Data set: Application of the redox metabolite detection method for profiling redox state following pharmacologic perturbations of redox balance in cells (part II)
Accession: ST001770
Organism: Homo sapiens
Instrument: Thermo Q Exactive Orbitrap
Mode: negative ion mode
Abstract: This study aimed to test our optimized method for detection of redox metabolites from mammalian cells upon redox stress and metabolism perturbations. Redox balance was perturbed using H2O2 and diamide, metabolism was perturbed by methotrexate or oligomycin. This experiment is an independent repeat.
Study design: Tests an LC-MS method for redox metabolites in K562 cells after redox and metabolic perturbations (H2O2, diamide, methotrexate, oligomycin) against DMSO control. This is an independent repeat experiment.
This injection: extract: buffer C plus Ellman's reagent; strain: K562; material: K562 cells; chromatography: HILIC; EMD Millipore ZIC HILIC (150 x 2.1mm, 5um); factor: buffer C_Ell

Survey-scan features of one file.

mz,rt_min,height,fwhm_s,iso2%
162.041,7.85,2.1e5,52,-
401.058,7.85,1.9e5,89,-
217.030,7.85,1.8e5,13,-
242.052,7.85,1.3e5,13,-
394.081,7.85,9.2e4,15,-
830.104,7.85,9.1e4,13,-
263.041,7.85,7.9e4,12,-
196.029,7.85,7.4e4,43,-
137.987,7.85,7.1e4,17,-
176.028,7.85,7.1e4,80,-
226.997,7.87,7.9e5,33,38
371.084,7.87,1.3e5,13,-
253.093,7.87,1.2e5,12,-
417.189,7.87,7.7e4,11,-
308.099,7.87,6.0e4,12,-
91.022,7.89,9.1e5,28,-
215.033,7.89,4.3e5,13,-
143.035,7.89,3.8e5,17,-
382.064,7.89,3.1e5,17,-
370.100,7.89,2.5e5,14,-
132.030,7.89,1.9e5,15,-
151.997,7.89,1.3e5,15,-
135.024,7.89,1.2e5,9,-
283.030,7.89,1.2e5,16,-
93.035,7.89,1.1e5,113,-
207.034,7.89,8.7e4,41,-
353.157,7.89,8.6e4,10,-
114.028,7.89,8.4e4,13,-
303.036,7.89,7.6e4,25,-
378.074,7.89,7.5e4,24,-
324.058,7.89,7.1e4,15,-
143.072,7.89,6.9e4,96,-
108.004,7.89,6.7e4,72,-
347.110,7.89,6.3e4,12,-
397.081,7.89,5.6e4,15,-
403.062,7.91,1.0e5,17,-
111.020,7.92,1.0e6,9,-
374.013,7.92,2.8e5,37,-
153.017,7.92,2.8e5,20,-
131.035,7.92,2.0e5,20,-
135.035,7.92,1.9e5,11,-
95.014,7.92,1.6e5,11,-
200.068,7.92,1.4e5,15,-
115.040,7.92,1.2e5,109,-
72.993,7.92,1.0e5,65,-
151.040,7.92,9.6e4,109,-
277.033,7.92,9.2e4,12,-
125.024,7.92,7.7e4,20,-
196.075,7.92,7.3e4,13,-
404.045,7.92,6.0e4,28,-
326.013,7.92,5.5e4,14,-
293.051,7.94,8.1e4,16,-
315.094,7.96,7.4e5,11,3
290.088,7.96,5.6e5,13,-
166.023,7.96,5.5e5,65,-
161.046,7.96,4.1e5,20,-
102.056,7.96,3.8e5,15,-
135.024,7.96,2.5e5,9,-
344.103,7.96,1.1e5,8,-
284.039,7.96,9.6e4,16,-
96.977,7.96,6.6e4,46,-
200.057,7.96,6.3e4,11,-
258.042,7.96,6.1e4,5,-
210.986,7.96,6.0e4,11,-
171.078,7.96,6.0e4,13,-
321.013,7.96,5.7e4,11,-
287.039,7.96,5.6e4,13,-
322.083,7.98,4.5e5,14,-
345.068,7.98,3.1e5,12,-
309.047,7.98,2.7e5,15,-
458.903,7.98,1.4e5,39,61
164.039,8.00,4.4e5,13,-
243.062,8.00,1.7e5,13,-
357.048,8.00,9.7e4,15,-
74.991,8.00,9.6e4,113,-
386.035,8.00,9.2e4,30,-
387.019,8.00,6.3e4,11,-
623.727,8.00,5.8e4,30,-
111.020,8.03,1.0e6,11,-
173.082,8.03,1.2e5,13,-
165.028,8.03,1.1e5,9,-
95.980,8.03,1.0e5,115,-
220.147,8.03,5.7e4,19,-
365.993,8.07,7.4e5,24,6
303.059,8.07,1.7e5,7,-
245.114,8.07,1.5e5,12,-
133.014,8.07,1.5e5,24,-
343.089,8.07,1.3e5,12,-
295.886,8.07,1.0e5,27,-
325.041,8.07,9.2e4,13,-
349.014,8.07,9.1e4,23,-
195.051,8.07,9.1e4,17,-
380.048,8.07,8.6e4,13,-
154.015,8.07,8.4e4,93,-
363.020,8.07,7.5e4,8,-
277.104,8.09,5.8e4,11,-
357.033,8.10,2.0e5,11,-
455.081,8.10,1.7e5,11,-
201.052,8.10,1.5e5,13,-
359.024,8.10,1.1e5,9,-
376.051,8.10,6.2e4,13,-
319.030,8.10,6.2e4,9,-
122.968,8.10,5.6e4,9,-
351.075,8.12,3.0e5,11,-
337.042,8.12,1.7e5,13,-
257.042,8.12,1.3e5,12,-
377.035,8.12,1.1e5,13,-
373.063,8.14,3.9e5,11,-
353.036,8.14,3.1e5,10,-
349.040,8.14,2.9e5,11,-
377.059,8.14,2.5e5,11,-
315.034,8.14,1.1e5,13,-
405.008,8.14,8.2e4,14,-
350.078,8.14,8.1e4,9,-
374.060,8.14,7.9e4,9,-
528.983,8.14,6.4e4,17,-
421.074,8.16,1.3e5,7,-
203.054,8.18,2.1e5,13,-
321.045,8.18,2.1e5,18,-
524.987,8.18,1.7e5,9,-
379.030,8.18,1.2e5,6,-
413.072,8.18,1.1e5,4,-
339.058,8.18,1.1e5,10,-
403.029,8.18,9.2e4,11,-
357.068,8.18,9.2e4,9,-
585.025,8.18,9.0e4,11,-
333.069,8.18,8.1e4,7,-
185.007,8.18,7.2e4,13,-
378.966,8.18,6.5e4,8,-
550.965,8.18,5.9e4,7,-
337.059,8.20,1.6e5,8,-
363.038,8.20,1.6e5,12,-
531.000,8.20,1.3e5,19,-
297.883,8.20,8.7e4,7,-
485.020,8.21,8.8e5,9,7
335.043,8.21,8.1e5,13,-
306.052,8.21,5.8e5,10,-
341.019,8.21,4.5e5,10,-
309.064,8.21,3.1e5,9,-
352.094,8.21,2.7e5,11,-
90.971,8.21,2.3e5,111,-
334.047,8.21,2.1e5,15,-
163.032,8.21,1.8e5,15,-
157.012,8.21,1.4e5,9,-
418.997,8.21,1.3e5,11,-
345.105,8.21,1.1e5,8,-
550.982,8.21,1.0e5,4,-
158.127,8.21,1.0e5,6,-
372.949,8.21,8.3e4,15,-
367.087,8.21,8.0e4,6,-
401.013,8.21,7.0e4,9,-
664.121,8.21,6.7e4,9,-
435.055,8.21,6.5e4,6,-
293.050,8.21,6.4e4,6,-
279.059,8.21,6.3e4,9,-
336.063,8.21,5.9e4,6,-
503.006,8.23,2.9e5,12,-
280.056,8.23,2.5e5,11,-
91.022,8.25,9.3e5,19,-
678.958,8.25,8.0e5,17,-
529.000,8.25,6.4e5,8,-
563.043,8.25,4.2e5,9,8
324.099,8.25,4.2e5,12,-
75.009,8.25,3.9e5,43,-
481.024,8.25,2.7e5,12,16
463.013,8.25,2.4e5,9,-
414.969,8.25,1.2e5,14,-
185.112,8.25,1.2e5,121,-
659.973,8.25,1.1e5,15,-
391.001,8.25,1.1e5,10,-
475.011,8.25,1.1e5,12,-
223.029,8.25,1.0e5,14,-
550.060,8.25,9.7e4,17,-
355.106,8.25,8.9e4,19,-
548.978,8.25,8.1e4,11,-
371.067,8.25,8.1e4,11,-
359.066,8.25,6.1e4,10,-
674.942,8.25,5.8e4,15,-
278.057,8.27,7.9e5,10,-
313.024,8.27,3.7e5,11,-
295.013,8.27,5.7e4,6,-
74.007,8.29,6.9e5,11,-
317.007,8.29,5.2e5,14,-
108.004,8.29,4.6e5,17,-
252.055,8.29,3.0e5,14,-
126.968,8.29,2.3e5,13,-
369.014,8.29,2.1e5,13,-
528.079,8.29,1.9e5,14,-
163.062,8.29,1.7e5,19,-
341.055,8.29,1.7e5,8,-
672.941,8.29,1.6e5,16,-
110.991,8.29,1.4e5,15,-
700.939,8.29,1.3e5,22,-
353.054,8.29,1.3e5,16,-
108.992,8.29,1.2e5,13,-
323.008,8.29,1.1e5,5,-
186.957,8.29,9.5e4,11,-
369.050,8.29,9.2e4,9,-
446.991,8.29,8.6e4,11,-
308.068,8.29,8.2e4,9,-
244.998,8.29,7.2e4,13,-
624.229,8.29,7.0e4,6,-
281.058,8.29,6.8e4,10,-
490.976,8.29,6.0e4,4,-
300.040,8.29,5.6e4,6,-
351.004,8.30,8.1e4,11,-
660.982,8.30,6.8e4,17,-
123.999,8.32,7.2e5,17,-
138.968,8.32,6.9e5,15,-
154.963,8.32,6.0e5,15,-
78.919,8.32,4.6e5,17,-
198.986,8.32,3.7e5,13,-
80.917,8.32,3.7e5,21,-
70.557,8.32,2.5e5,11,-
151.994,8.32,2.4e5,19,-
108.000,8.32,2.0e5,11,-
226.000,8.32,1.9e5,15,-
260.998,8.32,1.6e5,11,-
70.556,8.32,1.6e5,15,-
235.171,8.32,1.4e5,6,-
125.007,8.32,1.4e5,17,-
79.249,8.32,1.3e5,13,-
399.096,8.32,1.2e5,13,-
447.018,8.32,1.2e5,13,-
227.104,8.32,8.2e4,13,-
527.029,8.32,8.1e4,13,-
254.934,8.32,7.4e4,13,-
639.000,8.34,2.4e5,12,45
316.972,8.36,4.8e5,14,-
381.086,8.36,3.0e5,21,-
197.979,8.36,3.0e5,11,-
679.960,8.36,2.5e5,15,-
262.996,8.36,1.7e5,13,-
317.016,8.36,1.6e5,11,-
593.943,8.36,9.9e4,19,-
277.944,8.36,9.1e4,6,-
72.999,8.36,8.6e4,13,-
350.975,8.36,8.5e4,9,-
397.009,8.36,7.2e4,16,-
289.029,8.36,6.4e4,16,-
330.040,8.36,6.2e4,6,-
310.998,8.36,6.1e4,9,-
614.983,8.36,5.6e4,13,-
547.976,8.38,2.2e5,15,-
398.916,8.38,2.1e5,13,-
491.008,8.38,2.1e5,14,-
507.003,8.39,9.0e5,17,12
509.019,8.39,6.6e5,16,13
281.052,8.39,2.5e5,6,-
396.918,8.39,2.0e5,10,-
680.954,8.39,1.9e5,15,18
134.895,8.39,1.9e5,26,-
199.805,8.39,1.8e5,11,-
271.023,8.39,1.4e5,13,-
320.983,8.39,1.3e5,15,-
84.009,8.39,1.3e5,71,-
380.986,8.39,9.1e4,9,-
271.960,8.39,9.1e4,6,-
380.089,8.39,9.0e4,18,-
419.989,8.39,8.8e4,13,-
589.022,8.39,8.5e4,6,-
342.981,8.39,8.2e4,6,-
160.991,8.39,7.6e4,9,-
296.982,8.39,7.0e4,15,-
403.556,8.39,6.1e4,9,-
586.992,8.39,6.1e4,6,-
517.001,8.39,6.0e4,6,-
549.971,8.39,5.8e4,15,-
263.041,8.39,5.7e4,13,-
312.994,8.39,5.6e4,15,-
224.941,8.41,1.4e5,10,-
465.029,8.41,1.3e5,13,-
390.915,8.41,8.5e4,9,-
354.948,8.41,7.7e4,13,-
381.032,8.43,4.9e5,9,-
132.868,8.43,1.9e5,28,-
319.031,8.43,1.9e5,6,-
379.016,8.43,1.5e5,13,-
462.005,8.43,1.3e5,6,-
578.949,8.43,1.2e5,11,-
322.083,8.43,1.2e5,9,-
290.955,8.43,1.0e5,13,-
226.979,8.43,9.5e4,6,-
694.927,8.43,9.1e4,19,-
220.049,8.43,9.0e4,9,-
229.012,8.43,8.9e4,9,-
288.957,8.43,8.6e4,13,-
403.094,8.43,8.1e4,21,-
391.033,8.43,7.7e4,11,-
482.116,8.43,7.6e4,9,-
365.054,8.43,6.9e4,6,-
337.059,8.43,6.7e4,6,-
269.962,8.43,6.4e4,9,-
325.014,8.43,6.0e4,6,-
337.042,8.45,4.6e5,7,-
309.047,8.45,3.5e5,11,-
396.932,8.45,2.2e5,17,-
157.037,8.46,9.0e5,21,-
214.997,8.46,7.9e5,13,-
145.009,8.46,7.7e5,11,-
166.044,8.46,5.1e5,11,-
213.982,8.46,4.1e5,24,-
124.988,8.46,3.3e5,17,-
291.036,8.46,2.5e5,6,-
422.004,8.46,1.6e5,9,-
384.051,8.46,1.5e5,5,-
222.992,8.46,1.5e5,6,-
382.063,8.46,1.3e5,6,-
230.003,8.46,1.3e5,6,-
235.171,8.46,1.2e5,6,-
145.034,8.46,1.1e5,9,-
227.089,8.46,1.1e5,6,-
245.126,8.46,1.1e5,13,-
456.887,8.46,9.7e4,8,-
357.068,8.46,8.1e4,11,-
326.188,8.46,7.5e4,6,-
250.145,8.46,7.2e4,11,-
226.958,8.46,7.2e4,13,-
608.087,8.46,7.1e4,6,-
311.063,8.46,7.1e4,6,-
548.955,8.46,6.2e4,6,-
246.057,8.50,5.4e5,17,-
182.988,8.50,5.3e5,13,-
260.980,8.50,5.2e5,10,-
246.020,8.50,4.5e5,9,-
258.982,8.50,4.1e5,6,-
160.026,8.50,2.8e5,13,-
351.075,8.50,2.2e5,9,-
401.058,8.50,2.1e5,14,-
96.922,8.50,2.1e5,11,-
247.040,8.50,2.1e5,10,-
127.004,8.50,2.0e5,13,-
176.028,8.50,1.7e5,13,-
185.987,8.50,1.4e5,17,-
320.092,8.50,1.4e5,13,-
563.950,8.50,1.1e5,15,-
561.100,8.50,1.1e5,6,-
359.049,8.50,1.1e5,6,-
270.798,8.50,9.7e4,10,-
300.040,8.50,8.4e4,6,-
374.938,8.50,7.9e4,11,-
350.077,8.50,7.5e4,6,-
546.958,8.52,2.8e5,17,-
144.007,8.54,8.1e5,15,-
326.065,8.54,7.7e5,7,39
88.004,8.54,7.1e5,41,-
146.867,8.54,6.6e5,9,-
144.870,8.54,5.7e5,11,-
209.989,8.54,5.5e5,19,-
194.059,8.54,2.2e5,11,-
70.946,8.54,2.1e5,11,-
328.169,8.54,1.9e5,8,-
321.048,8.54,1.8e5,13,-
243.057,8.54,1.8e5,9,-
364.992,8.54,1.6e5,11,-
239.077,8.54,1.6e5,10,-
152.884,8.54,1.5e5,15,-
248.054,8.54,1.5e5,18,-
227.104,8.54,1.4e5,6,-
369.122,8.54,1.3e5,16,-
268.801,8.54,1.3e5,6,-
150.887,8.54,1.3e5,11,-
323.063,8.54,1.2e5,17,-
259.094,8.54,1.2e5,6,-
226.906,8.54,1.1e5,4,-
366.972,8.54,9.1e4,6,-
623.727,8.54,7.6e4,9,-
307.990,8.54,7.6e4,6,-
293.052,8.54,7.5e4,6,-
304.016,8.54,7.3e4,6,-
362.994,8.54,7.0e4,6,-
319.006,8.56,1.3e5,9,-
245.007,8.57,9.2e5,13,36
286.003,8.57,9.1e5,9,-
83.014,8.57,7.6e5,37,-
113.024,8.57,6.2e5,9,-
182.010,8.57,5.5e5,32,-
105.019,8.57,5.3e5,19,-
227.006,8.57,5.3e5,15,-
174.041,8.57,4.5e5,30,-
277.051,8.57,4.5e5,10,-
229.977,8.57,4.1e5,19,-
170.834,8.57,3.9e5,11,-
162.839,8.57,3.6e5,19,-
241.060,8.57,3.4e5,10,-
138.020,8.57,3.4e5,151,-
168.837,8.57,2.8e5,11,-
309.102,8.57,2.7e5,14,-
134.046,8.57,2.2e5,13,-
223.997,8.57,2.1e5,11,-
233.044,8.57,1.7e5,7,-
261.062,8.57,1.5e5,5,-
561.971,8.57,1.3e5,11,-
358.126,8.57,1.3e5,9,-
247.046,8.57,1.1e5,6,-
293.011,8.57,1.1e5,6,-
283.987,8.57,1.0e5,6,-
267.073,8.57,9.6e4,6,-
247.994,8.57,8.5e4,9,-
242.007,8.57,8.5e4,6,-
